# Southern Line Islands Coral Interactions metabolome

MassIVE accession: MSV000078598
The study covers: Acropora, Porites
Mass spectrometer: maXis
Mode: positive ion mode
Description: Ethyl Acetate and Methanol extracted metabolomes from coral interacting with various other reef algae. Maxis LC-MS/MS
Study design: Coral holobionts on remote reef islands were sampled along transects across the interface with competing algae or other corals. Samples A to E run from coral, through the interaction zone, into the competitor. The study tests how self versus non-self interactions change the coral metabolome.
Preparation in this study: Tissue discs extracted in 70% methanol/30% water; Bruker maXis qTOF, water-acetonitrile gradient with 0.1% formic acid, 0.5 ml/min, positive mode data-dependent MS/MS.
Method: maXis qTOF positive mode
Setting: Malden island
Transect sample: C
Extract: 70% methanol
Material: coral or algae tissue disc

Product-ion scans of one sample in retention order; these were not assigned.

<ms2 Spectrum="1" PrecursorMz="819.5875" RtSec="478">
<mzs>166.9648 256.1598 284.1587 288.9736 305.2241 350.2696 352.3925 378.2896 385.2589 421.3251 425.3262 426.2750 427.3240 433.3272 435.3599 445.3970 446.4142 450.3212 453.3210 461.4302 465.4159 467.2118 489.1958 489.4291 490.2574 493.4047 497.2810 518.3116 525.3776 547.2536 553.3845 591.4628 666.8992 693.0103 760.5230 819.5908</mzs>
<intensities>13 13 14 13 13 13 12 13 16 17 12 11 12 14 14 12 12 15 14 11 17 12 13 12 12 13 12 13 14 13 13 17 13 14 12 100</intensities>
</ms2>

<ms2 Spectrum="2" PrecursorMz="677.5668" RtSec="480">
<mzs>139.0936 256.2299 260.1992 283.1932 289.1733 297.1823 307.2339 320.3139 321.1623 321.2421 328.1198 336.2714 347.0695 349.2674 350.2722 351.2762 351.3134 361.3377 369.2734 369.3040 371.1730 371.2651 371.3149 372.2399 373.2726 373.3313 374.2728 375.2787 376.3852 422.2981 425.3098 426.2997 506.8744 620.8194 653.5710 675.7024</mzs>
<intensities>21 23 19 29 21 19 23 18 18 21 26 21 18 100 23 31 18 21 44 20 19 20 24 21 91 20 48 33 35 19 20 19 20 18 21 20</intensities>
</ms2>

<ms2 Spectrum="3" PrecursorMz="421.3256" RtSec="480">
<mzs>92.8784 97.0798 113.0769 123.0603 135.0648 139.1335 147.0061 153.0788 154.0811 171.0919 178.1091 179.1039 208.1344 227.1583 233.1765 249.1615 267.1611 283.1597 291.1704 299.2136 320.2819 327.2766 330.3192 341.2942 343.2611 361.2998 364.2569 366.2807 383.3158 401.3558 403.3122 403.3721 419.3036 419.3468 419.3790 421.3199</mzs>
<intensities>16 20 15 16 28 18 16 100 22 33 21 17 18 20 20 41 20 16 17 18 20 20 20 17 16 16 17 19 16 22 18 16 16 35 31 26</intensities>
</ms2>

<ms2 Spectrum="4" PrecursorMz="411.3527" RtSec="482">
<mzs>109.1221 111.0625 113.0177 119.1071 136.1355 137.1217 137.1567 145.1250 153.1556 157.1222 158.0818 161.1244 169.0509 170.0602 171.0584 193.0881 194.1294 196.9880 213.0912 223.1327 229.1817 233.1461 235.1930 266.2242 301.1828 320.8699 327.2755 328.2351 335.2319 343.2590 357.2516 360.3432 368.3063 387.2736 387.3010 409.3828</mzs>
<intensities>30 28 47 35 30 25 29 55 26 26 35 25 70 28 28 28 45 25 26 28 26 31 26 30 26 30 100 35 26 26 29 27 26 29 34 28</intensities>
</ms2>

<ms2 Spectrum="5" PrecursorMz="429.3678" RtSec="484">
<mzs>109.0828 109.1181 113.0155 123.1045 135.1357 147.1413 150.1212 165.1335 167.1346 179.0951 181.1449 195.1263 203.0685 218.1770 223.1247 229.1667 237.1415 256.2203 271.6992 274.7326 275.1286 300.2578 303.2278 324.3832 325.3889 336.3298 343.2518 347.2327 361.2695 371.3494 375.3030 385.4074 401.3279 427.3634 427.3876 429.3652</mzs>
<intensities>53 46 37 52 41 58 43 59 39 54 42 44 40 45 42 40 42 40 49 41 51 38 55 55 40 43 100 44 39 41 49 49 46 82 42 40</intensities>
</ms2>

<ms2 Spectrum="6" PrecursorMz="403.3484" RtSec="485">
<mzs>105.0862 119.1051 120.0692 136.9516 140.1331 143.0773 143.1035 147.0665 167.1372 174.1205 177.1196 184.0929 193.1185 195.0624 207.1277 209.0198 249.2652 251.0659 251.2268 264.2507 265.1704 282.1190 291.2009 294.1864 296.9146 303.9839 314.9856 319.2781 337.1845 343.2552 344.2684 345.2882 385.3351 386.3275 401.3569 403.3426</mzs>
<intensities>47 45 41 39 43 43 40 41 36 41 45 42 35 40 34 36 41 34 39 41 34 44 73 47 34 35 40 38 44 63 35 41 98 36 67 100</intensities>
</ms2>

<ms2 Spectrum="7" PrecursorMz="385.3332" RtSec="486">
<mzs>96.1075 121.1227 123.0648 123.1310 137.1147 137.1497 151.1717 159.1472 161.1598 167.0420 175.0699 183.0358 186.1511 189.1668 191.1788 191.2078 193.1378 197.0802 204.0568 215.1096 217.1961 235.1655 240.1148 241.1182 275.1187 303.2382 305.2171 313.9619 321.2586 338.1940 342.2583 343.2533 344.2386 349.2757 361.2635 371.2727</mzs>
<intensities>20 29 24 15 18 21 14 20 12 14 14 16 22 20 21 15 14 17 20 18 16 15 16 13 18 12 13 13 13 18 15 100 16 13 25 14</intensities>
</ms2>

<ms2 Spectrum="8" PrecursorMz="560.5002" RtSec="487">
<mzs>104.1207 115.0048 121.1205 135.1384 138.0930 149.0792 161.1017 173.0479 204.1677 224.1265 249.2306 251.1669 265.2418 281.1169 288.9702 290.2676 305.2136 309.1697 332.1631 359.3163 374.3704 403.3281 405.3253 421.3169 423.7677 426.9204 445.2542 457.3900 463.3091 471.4981 501.4156 502.3450 502.4189 503.4296 543.3167 557.3246</mzs>
<intensities>20 15 16 13 18 14 15 20 13 14 17 24 14 13 27 14 14 13 14 15 14 13 14 13 16 14 14 14 13 15 100 13 25 21 14 17</intensities>
</ms2>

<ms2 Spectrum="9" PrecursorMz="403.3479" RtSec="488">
<mzs>123.1013 124.0249 132.1151 141.0181 145.0434 151.0420 153.0595 153.1186 165.1539 171.1634 179.0560 185.1125 191.1128 203.9459 207.0446 207.1701 218.0770 219.2085 227.1673 227.2093 229.8391 277.2125 281.2734 283.3004 285.2166 293.1811 323.3169 332.3191 337.2320 343.3159 345.1809 345.3277 364.3481 385.3323 401.3598 401.3997</mzs>
<intensities>28 28 38 28 40 29 33 39 33 72 29 27 28 35 33 36 31 29 32 27 27 28 30 35 35 35 35 31 47 37 28 39 32 100 32 28</intensities>
</ms2>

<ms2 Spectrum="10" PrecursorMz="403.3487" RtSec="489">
<mzs>105.0850 111.0499 122.0489 123.1354 137.0798 149.1181 155.0904 159.1070 172.0857 178.1702 182.1052 207.0933 215.0629 229.0281 252.1773 267.1741 269.1787 282.2661 294.7065 299.2741 300.2698 301.2588 304.7235 307.2932 315.2718 317.2875 319.2403 326.1933 331.3111 337.4001 355.3092 369.3193 379.0875 385.3309 386.3356 401.3678</mzs>
<intensities>39 34 41 36 36 33 36 34 32 50 36 36 37 36 35 47 39 60 33 56 49 42 33 41 33 46 53 41 32 37 49 36 39 100 47 52</intensities>
</ms2>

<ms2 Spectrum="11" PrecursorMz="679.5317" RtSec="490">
<mzs>111.0604 123.0979 137.0774 144.9524 204.1421 226.9873 235.1319 237.1844 254.1993 277.1927 283.1931 286.2259 291.7718 305.1893 328.3253 347.0955 348.2149 361.2649 370.2772 371.3609 376.3835 381.2726 401.3718 403.3961 421.3087 451.3397 464.4494 520.4028 524.9397 527.4144 531.1464 560.5009 608.4630 642.0709 676.5145 679.5300</mzs>
<intensities>18 18 16 21 16 17 16 16 20 18 18 16 18 21 27 28 16 17 28 21 21 16 17 20 19 20 20 17 18 16 16 20 19 18 25 100</intensities>
</ms2>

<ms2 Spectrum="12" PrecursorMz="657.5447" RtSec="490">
<mzs>115.0944 173.1055 173.1631 222.1730 233.2100 237.0648 240.2258 253.1930 267.1655 276.1795 278.9285 313.2781 314.2336 319.1678 323.2358 335.2765 339.3405 340.3415 341.3493 349.3687 351.2998 363.2737 376.3842 391.3108 403.3815 404.3623 415.3081 443.3997 449.2996 455.3319 471.3080 474.3420 481.8669 582.3730 583.4832 655.5175</mzs>
<intensities>24 27 22 25 21 23 26 31 51 23 23 21 28 21 41 25 100 43 21 21 23 23 26 23 39 32 21 24 21 33 30 22 25 24 23 40</intensities>
</ms2>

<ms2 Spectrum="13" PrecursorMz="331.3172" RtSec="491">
<mzs>75.0668 93.0799 98.1180 104.1221 105.0197 105.0847 107.1024 119.1001 121.1192 123.1363 125.0645 127.1006 133.1214 139.0490 143.1106 146.1362 147.1148 147.1365 149.1497 159.1422 177.0534 184.1006 197.1725 200.1181 206.1977 211.1894 213.1145 215.0920 224.0490 231.2081 231.9290 250.2309 289.2613 296.0989 307.2687 329.2565</mzs>
<intensities>100 77 61 60 72 84 61 74 81 89 77 91 79 63 79 91 86 61 65 95 67 84 96 70 72 70 75 74 88 72 75 75 77 61 77 82</intensities>
</ms2>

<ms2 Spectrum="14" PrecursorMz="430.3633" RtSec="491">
<mzs>110.1226 113.0092 119.1049 123.1045 135.0089 135.1084 151.9828 169.0701 175.1358 189.1176 205.1159 207.1735 231.1688 235.1319 239.2211 240.1487 241.1986 241.2357 257.1866 271.2105 280.1332 297.1925 300.3014 311.1257 313.2640 319.2141 321.3228 327.9395 329.2709 338.2782 339.3528 344.0023 344.3124 373.3234 428.4164 430.3601</mzs>
<intensities>40 46 40 46 42 59 52 56 45 55 51 43 42 51 62 44 49 45 43 41 54 43 49 42 42 45 47 41 46 46 41 62 41 44 56 100</intensities>
</ms2>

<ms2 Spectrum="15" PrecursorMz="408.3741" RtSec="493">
<mzs>95.0043 99.0548 106.0810 109.1181 111.0636 113.0175 123.0692 123.0872 123.1054 133.1076 139.1312 148.1339 150.1115 153.1162 159.1246 161.1800 164.1287 166.1556 174.1283 176.1329 194.1509 199.1141 206.1463 206.1739 222.1463 223.1326 235.1717 248.2057 250.2176 275.1616 278.2508 303.2174 343.2827 347.3737 365.2301 406.4010</mzs>
<intensities>16 17 15 15 17 100 16 20 21 15 15 26 15 17 16 16 33 19 16 23 24 15 15 19 15 20 17 16 25 15 15 20 17 15 16 25</intensities>
</ms2>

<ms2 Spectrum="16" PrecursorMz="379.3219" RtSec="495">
<mzs>98.9978 100.8877 107.0982 109.1181 121.1183 123.0979 125.1536 137.0798 137.1171 139.1335 143.1511 148.0336 151.1766 154.8526 155.0363 159.1371 168.9847 189.0737 208.0885 209.1493 227.1463 231.0689 233.1036 247.1453 267.1220 277.1827 280.9167 292.2446 295.2125 305.3005 314.2688 317.2079 318.2866 319.2816 355.2829 377.2489</mzs>
<intensities>100 17 19 31 22 19 29 16 25 19 22 18 21 28 94 23 26 19 20 19 19 24 18 17 19 19 17 21 20 16 18 26 22 21 21 20</intensities>
</ms2>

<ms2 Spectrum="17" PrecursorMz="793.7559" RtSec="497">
<mzs>96.0139 113.0197 136.1027 180.1283 206.1234 220.1996 221.2096 222.2218 223.2096 225.1826 236.1919 237.2089 248.1947 250.2193 266.2167 275.2376 299.0139 331.2785 362.3650 379.3434 406.3622 407.2461 408.3791 409.2781 411.3666 413.3350 419.3459 429.4122 448.3129 474.4367 479.2271 535.5225 551.8169 552.6916 611.5502 723.3439</mzs>
<intensities>21 23 21 23 23 20 77 26 23 23 22 19 23 100 63 22 24 25 38 22 40 19 44 24 19 25 20 20 26 28 19 20 29 21 23 22</intensities>
</ms2>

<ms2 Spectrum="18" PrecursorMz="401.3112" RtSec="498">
<mzs>113.0070 114.1058 121.0877 123.1067 123.1378 125.0801 127.0916 133.1237 146.0664 151.1766 167.0600 177.0236 209.1925 213.1464 223.1472 243.1128 251.0691 252.1647 270.3163 271.1384 272.2079 275.1711 281.2537 282.2694 283.2970 285.1796 293.2186 297.2543 297.2764 299.2880 315.2965 331.2604 333.2595 333.3031 343.3048 355.3129</mzs>
<intensities>72 70 61 61 88 70 86 79 63 68 61 84 67 74 63 67 77 60 63 67 77 61 68 61 67 63 100 88 65 77 88 89 65 68 61 82</intensities>
</ms2>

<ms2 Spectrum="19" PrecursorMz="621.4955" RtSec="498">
<mzs>110.1205 131.0534 134.0070 175.1595 180.1123 185.1612 189.1613 191.0990 205.1102 225.0183 235.1703 236.2106 293.2157 297.2268 323.2990 336.3334 339.2600 355.7220 364.3139 457.3474 475.4177 491.3730 515.3839 529.4367 532.3627 547.4798 557.4984 563.4368 563.5522 564.4427 587.3221 605.3932 618.4509 619.3523 619.4868 621.4941</mzs>
<intensities>13 12 12 12 17 14 12 12 12 12 14 14 17 13 14 12 12 12 12 14 12 16 17 16 14 14 13 17 16 16 19 14 13 29 19 100</intensities>
</ms2>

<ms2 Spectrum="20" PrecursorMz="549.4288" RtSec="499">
<mzs>119.1092 123.1366 144.1053 161.0840 165.0925 177.0798 179.0826 180.1042 184.1010 187.1627 194.1904 217.1169 225.1109 227.1192 231.2474 233.1488 235.1666 254.7155 303.3006 313.2640 336.2298 365.2491 373.3505 377.2523 387.3088 410.3943 438.2907 446.3484 488.4002 489.4073 491.3553 507.4167 547.4089 547.4398 547.4887 549.4316</mzs>
<intensities>26 24 35 24 29 30 23 23 26 27 24 24 69 25 24 26 26 33 24 30 28 24 27 40 24 26 24 29 24 35 27 30 34 53 40 100</intensities>
</ms2>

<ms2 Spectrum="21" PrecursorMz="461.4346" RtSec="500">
<mzs>98.9974 107.0632 107.1024 109.0412 111.1338 123.0968 149.1181 153.0768 161.1598 181.0725 191.1383 195.0929 205.1733 209.0716 221.1565 238.1848 245.1747 261.1873 269.1591 302.2926 320.2854 336.8410 341.7392 346.1912 352.2430 356.3041 358.3736 384.2672 399.4241 415.4258 418.2623 443.4302 459.3220 459.3810 459.4151 461.4316</mzs>
<intensities>24 25 28 25 24 24 26 28 29 29 41 34 31 27 27 25 25 31 24 39 27 26 28 25 25 25 31 25 45 29 25 55 25 28 88 100</intensities>
</ms2>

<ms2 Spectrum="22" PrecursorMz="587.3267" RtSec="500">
<mzs>172.1379 187.1627 204.1649 216.1764 223.1739 234.1905 244.1722 251.1322 262.1841 280.1939 285.2266 287.2525 302.2684 303.1342 313.1830 331.2024 331.2659 349.2884 421.3262 426.9327 486.3647 525.2681 527.2893 530.4425 531.4235 543.3256 544.3300 545.5181 567.9711 584.4595 585.4155 585.4891 585.5016 585.5198 585.5543 587.3249</mzs>
<intensities>17 17 13 17 14 15 19 13 21 19 14 13 14 14 13 13 15 13 31 13 14 15 17 24 17 32 17 16 16 13 17 21 15 20 22 100</intensities>
</ms2>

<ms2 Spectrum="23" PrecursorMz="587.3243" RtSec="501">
<mzs>100.1374 105.0911 113.0790 135.1060 135.1343 153.0782 187.9478 197.1529 242.1423 262.1896 274.1588 280.2112 283.1697 286.1754 298.2159 313.2534 319.2816 321.2158 321.2657 333.2704 362.3675 386.7645 405.3573 418.2892 421.3199 440.2158 443.3787 499.3755 529.4321 530.4381 531.4163 543.3224 544.3341 584.9745 585.4789 587.3255</mzs>
<intensities>12 15 13 15 12 11 15 11 10 16 10 13 12 11 14 11 12 16 11 11 12 11 10 11 17 12 10 11 16 15 11 17 15 14 25 100</intensities>
</ms2>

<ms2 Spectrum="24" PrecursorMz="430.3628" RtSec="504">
<mzs>139.0115 152.0172 153.0152 166.1967 175.1384 183.0223 193.1129 201.1217 218.1358 221.1417 230.1409 267.2131 270.2411 277.1462 278.1976 283.1027 309.3342 318.2165 320.2355 331.2640 369.3460 371.2956 372.3089 374.2950 375.3756 382.6691 389.2953 390.2838 391.2714 401.3094 405.2732 413.2460 427.2618 427.3914 428.4240 430.3636</mzs>
<intensities>30 23 27 22 21 22 40 23 35 22 21 26 32 25 34 25 36 50 23 23 33 23 40 29 26 29 22 26 23 25 22 22 25 23 26 100</intensities>
</ms2>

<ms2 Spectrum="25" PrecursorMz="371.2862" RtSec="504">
<mzs>105.0075 109.1160 110.9937 117.0889 123.0338 124.0737 129.0016 133.1339 139.1312 145.0171 175.0567 180.1550 191.0687 193.0880 194.0933 195.0651 195.0986 205.0788 207.0675 219.2425 221.1180 227.1252 231.1052 231.2656 233.1188 258.1803 274.1324 291.2722 307.1675 310.2275 313.2569 325.2596 353.2860 355.3054 369.3548 371.2832</mzs>
<intensities>12 14 14 12 12 17 13 14 15 14 14 17 13 12 12 13 12 13 13 14 14 13 12 14 21 16 14 12 14 14 12 15 13 14 13 100</intensities>
</ms2>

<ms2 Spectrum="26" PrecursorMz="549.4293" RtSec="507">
<mzs>133.0869 135.1384 217.1183 217.1638 220.1571 223.0969 225.1129 230.0654 248.2468 253.2120 265.1125 276.1953 279.2356 305.2171 306.2437 333.2249 336.2275 365.3518 371.2803 377.2547 378.2890 393.3129 419.2701 437.2932 441.4905 481.4781 489.3976 504.3232 505.3264 529.4733 531.3437 535.2692 546.4721 547.4283 547.4752 549.4288</mzs>
<intensities>8 8 10 7 8 7 15 7 7 8 7 8 7 8 10 7 7 7 11 24 7 8 9 22 8 7 28 9 8 11 9 7 7 12 9 100</intensities>
</ms2>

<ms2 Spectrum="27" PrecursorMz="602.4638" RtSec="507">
<mzs>172.1535 175.1041 193.1572 246.1926 247.1745 248.2229 249.2274 266.1956 270.3201 274.1894 282.1903 284.3394 285.0451 286.3498 291.1873 292.1988 293.2114 305.2783 317.2398 317.2682 327.2946 335.1991 366.2654 366.2977 370.2646 430.2898 477.3857 482.4066 483.4017 490.3230 521.4789 542.4307 543.4442 599.4850 599.5214 602.4669</mzs>
<intensities>16 14 14 32 23 19 14 14 32 43 14 42 15 14 14 47 20 16 14 19 14 14 15 14 14 18 14 22 16 33 16 46 46 19 14 100</intensities>
</ms2>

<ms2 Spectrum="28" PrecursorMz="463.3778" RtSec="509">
<mzs>99.0150 107.9837 121.1205 133.1191 136.9516 155.1276 161.1168 163.0986 163.2003 190.1506 193.1167 206.1234 207.0389 235.1624 239.0949 250.1825 263.1776 273.2236 277.2191 282.3296 293.1777 317.2186 317.3497 336.2239 345.2364 351.2331 361.3338 363.1447 371.2889 375.3210 461.2835 461.3448 461.3911 461.4350 461.5284 463.3774</mzs>
<intensities>23 26 32 31 23 21 27 25 27 23 24 22 22 21 22 36 23 22 23 22 24 29 25 21 27 48 21 22 34 27 33 47 39 76 24 100</intensities>
</ms2>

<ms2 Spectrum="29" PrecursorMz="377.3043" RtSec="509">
<mzs>97.0798 98.9998 106.0831 116.1239 125.0267 133.1214 135.1407 149.1497 155.0339 155.1053 185.0475 186.1077 191.1017 205.1130 207.1735 213.2045 215.8224 233.0762 237.1537 239.1595 243.1872 247.1328 251.1736 268.2194 279.1812 279.2577 295.2441 308.1625 313.2534 331.2690 332.1377 333.2086 359.3104 374.4292 375.2943 377.3083</mzs>
<intensities>18 38 16 17 16 16 18 14 100 24 23 18 17 16 20 18 15 17 16 19 16 15 16 16 16 18 24 18 18 35 14 14 17 16 18 15</intensities>
</ms2>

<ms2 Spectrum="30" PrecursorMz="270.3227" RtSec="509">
<mzs>52.8978 81.0000 105.0829 109.1166 118.9398 120.8862 121.1180 125.0222 136.9503 141.0890 147.1003 149.1521 154.0733 154.9591 164.1910 166.1402 168.1061 192.9885 200.1603 201.1133 211.1010 211.1287 227.1042 235.1044 239.1226 252.3038 270.3229</mzs>
<intensities>4 4 44 35 72 12 10 33 100 35 34 32 37 20 40 27 38 39 30 16 38 29 43 9 31 28 34</intensities>
</ms2>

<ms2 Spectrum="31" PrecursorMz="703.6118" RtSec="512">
<mzs>125.1268 163.1393 193.1102 212.1769 236.2014 240.9482 253.2563 257.1770 279.2078 318.2226 319.1642 319.2011 321.2253 322.2261 322.3012 333.2486 351.2201 355.3130 356.3164 357.3138 369.7899 371.2212 371.2848 372.2897 373.3039 374.3241 377.3090 386.8193 389.2949 391.2714 431.3351 432.3622 446.4099 700.5912 701.0768 701.5444</mzs>
<intensities>10 9 10 9 10 9 11 9 11 9 9 9 14 14 11 10 9 9 12 10 12 10 100 17 14 15 15 10 27 9 9 10 10 14 28 15</intensities>
</ms2>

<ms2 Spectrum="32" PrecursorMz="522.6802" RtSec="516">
<mzs>109.1223 116.1303 121.0920 125.0779 137.1567 149.1521 167.1346 169.1503 175.1041 179.1700 181.1143 195.1671 197.1669 235.2021 252.9365 293.1777 310.1714 315.2894 319.9648 323.0341 337.2137 347.3328 350.3962 368.3559 373.3697 375.3839 387.2657 391.3777 443.4457 446.1786 454.9752 461.4130 519.4496 519.5222 520.4572 522.6870</mzs>
<intensities>12 12 10 10 9 10 10 10 12 10 12 11 9 9 10 8 9 10 12 10 9 11 11 10 9 12 10 9 9 9 9 10 9 13 9 100</intensities>
</ms2>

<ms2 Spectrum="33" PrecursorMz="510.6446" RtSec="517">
<mzs>104.1210 165.1437 183.1300 184.1037 187.1791 193.0853 194.1904 195.2041 215.2117 239.1195 239.1657 253.1835 258.3178 275.3234 285.3342 290.2235 293.2260 301.3313 337.8683 375.3762 399.3127 413.4458 414.4445 423.2827 423.4121 427.3194 440.3996 469.3567 489.3674 494.6611 505.3428 508.4134 508.6876</mzs>
<intensities>95 47 45 82 56 56 52 51 44 41 48 45 100 55 52 47 40 40 44 45 44 47 39 63 47 49 40 42 47 41 42 43 52</intensities>
</ms2>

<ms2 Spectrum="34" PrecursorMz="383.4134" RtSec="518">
<mzs>95.0994 99.0608 101.0017 109.1198 110.1252 113.1467 121.0789 135.0968 136.1492 137.0774 137.1520 149.1521 151.1056 158.0818 158.1769 164.0099 165.0056 166.1992 170.1147 175.1410 177.1938 179.1732 181.1100 201.1076 203.0940 255.1382 257.1770 261.2244 267.1578 286.3471 289.2342 295.2637 311.2802 324.3197 327.2441 355.3167</mzs>
<intensities>36 24 22 100 26 36 16 29 20 20 23 29 26 26 25 23 22 28 23 23 29 23 20 26 25 18 25 22 20 18 26 30 18 25 23 20</intensities>
</ms2>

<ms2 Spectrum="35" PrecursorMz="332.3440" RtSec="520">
<mzs>95.1091 109.1163 111.0939 113.1128 123.1023 125.0244 130.8598 134.1199 135.1407 145.0147 161.1370 187.1437 187.1682 192.9968 207.1449 211.1344 239.2150 265.1342 278.7839 291.0990 307.2966 330.3119</mzs>
<intensities>65 74 52 88 88 50 55 67 52 38 100 90 14 48 65 60 67 93 9 57 78 91</intensities>
</ms2>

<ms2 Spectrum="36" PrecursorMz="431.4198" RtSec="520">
<mzs>109.1172 133.0823 137.1031 140.1308 153.1112 158.9865 169.0623 184.8986 199.1787 213.1115 217.0758 229.1094 233.1248 235.1563 249.1457 259.2112 263.2098 264.2054 279.8934 289.2206 311.3575 317.2611 319.2414 321.2479 323.2202 339.3449 359.2846 359.3062 361.2929 365.2917 369.2236 373.4120 413.2581 429.2596 429.3950 431.4160</mzs>
<intensities>33 29 32 27 28 100 37 36 28 34 29 30 27 27 27 29 35 33 27 28 32 30 28 29 27 29 32 31 30 31 35 31 34 31 56 39</intensities>
</ms2>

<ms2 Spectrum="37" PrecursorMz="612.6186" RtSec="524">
<mzs>121.0833 121.1227 133.1191 136.1074 137.1543 177.1911 187.1954 193.1157 195.2075 199.1787 206.9301 208.9939 213.1464 225.1915 239.2779 249.1489 251.1322 255.2749 258.2859 259.1663 277.1495 277.1893 297.2520 298.2570 308.1948 367.8137 391.3107 400.3037 511.4195 556.5260 570.8732 592.7704 609.4096 609.5377 610.6046 612.6184</mzs>
<intensities>14 11 11 11 12 14 11 13 13 12 14 12 12 12 20 21 11 11 19 12 20 13 33 19 22 12 13 11 12 12 11 12 14 13 13 100</intensities>
</ms2>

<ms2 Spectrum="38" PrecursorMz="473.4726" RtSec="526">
<mzs>116.0712 125.0645 135.0032 163.0935 175.1779 178.8749 191.1705 198.0903 203.1378 216.1852 217.1902 251.1889 268.3140 275.2111 291.2383 299.2273 303.1966 305.1401 307.1989 319.2461 319.2852 345.2656 359.3124 361.2185 363.1750 373.3312 404.2480 413.4055 414.4679 416.3431 417.2748 418.3028 433.3023 434.4134 457.3431 473.4748</mzs>
<intensities>11 10 14 9 9 14 10 9 11 12 9 11 10 10 12 10 10 16 11 9 12 11 11 34 9 12 11 12 11 11 11 9 9 10 10 100</intensities>
</ms2>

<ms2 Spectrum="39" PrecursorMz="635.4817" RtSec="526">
<mzs>121.9434 153.0817 155.0298 158.9876 161.1269 205.1171 226.9834 230.1470 233.1145 251.1302 269.1449 279.2758 287.2876 293.2254 297.2539 308.1975 316.1630 320.1963 323.2202 325.2164 333.3504 363.1788 429.3256 481.4301 506.4039 511.8922 523.3334 574.2882 575.4524 576.4840 577.4742 595.3222 611.5846 633.2665 633.5073 635.4791</mzs>
<intensities>19 17 28 16 18 29 27 19 29 50 23 17 21 16 27 23 19 17 17 24 18 20 20 17 18 18 18 21 24 23 16 18 17 48 37 100</intensities>
</ms2>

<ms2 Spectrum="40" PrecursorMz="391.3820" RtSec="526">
<mzs>46.9159 82.0225 98.9894 99.0964 107.1023 109.1202 121.1161 123.0978 135.1338 137.1170 149.0525 161.1194 163.1342 165.1155 173.1189 179.0959 181.0752 200.0646 203.0713 235.2052 241.1893 253.1930 264.2021 265.1510 268.2275 303.2728 309.3097 331.3437 333.2232 333.3031 333.3366 336.3042 345.2849 389.3122 389.3741 391.3794</mzs>
<intensities>26 27 28 25 30 72 29 87 29 26 37 31 33 27 32 25 30 26 32 38 30 35 43 25 29 29 28 26 26 25 30 27 28 63 54 100</intensities>
</ms2>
